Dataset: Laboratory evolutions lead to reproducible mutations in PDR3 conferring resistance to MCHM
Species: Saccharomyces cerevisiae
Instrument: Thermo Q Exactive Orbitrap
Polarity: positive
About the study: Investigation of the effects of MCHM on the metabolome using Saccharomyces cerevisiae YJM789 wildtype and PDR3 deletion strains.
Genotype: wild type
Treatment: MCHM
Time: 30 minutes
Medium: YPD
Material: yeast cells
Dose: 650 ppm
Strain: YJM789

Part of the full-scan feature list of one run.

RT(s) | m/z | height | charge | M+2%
194 | 199.132 | 5.6e5 | - | -
194 | 259.171 | 4.3e5 | - | -
194 | 143.092 | 3.0e5 | - | -
194 | 213.135 | 2.6e5 | - | -
194 | 490.580 | 2.3e5 | 3 | -
194 | 222.656 | 2.3e5 | - | -
194 | 184.486 | 2.2e5 | - | -
194 | 252.163 | 2.0e5 | - | -
194 | 257.179 | 1.8e5 | - | -
194 | 130.159 | 1.8e5 | - | -
194 | 106.050 | 1.6e5 | - | -
195 | 430.684 | 8.2e5 | - | -
195 | 122.552 | 4.5e5 | - | -
195 | 279.165 | 4.0e5 | - | -
195 | 102.048 | 3.7e5 | - | -
195 | 173.117 | 3.3e5 | - | -
195 | 189.980 | 2.5e5 | - | -
195 | 320.938 | 2.0e5 | - | -
195 | 166.991 | 1.8e5 | - | -
196 | 312.943 | 2.2e6 | - | -
196 | 112.039 | 2.0e6 | - | -
196 | 271.917 | 1.2e6 | - | -
196 | 154.486 | 9.4e5 | - | -
196 | 430.434 | 6.5e5 | - | -
196 | 143.011 | 6.1e5 | - | -
196 | 132.551 | 5.5e5 | - | -
196 | 226.146 | 5.1e5 | - | -
196 | 573.576 | 5.0e5 | - | -
196 | 177.091 | 4.8e5 | - | -
196 | 103.035 | 3.7e5 | - | -
196 | 348.933 | 3.6e5 | - | -
196 | 131.553 | 3.5e5 | - | -
196 | 146.519 | 3.4e5 | - | -
196 | 200.985 | 3.1e5 | - | -
196 | 80.989 | 3.0e5 | - | -
196 | 82.519 | 2.9e5 | - | -
196 | 129.979 | 2.7e5 | - | -
196 | 172.485 | 2.4e5 | - | -
196 | 123.548 | 2.4e5 | - | -
196 | 106.992 | 2.3e5 | - | -
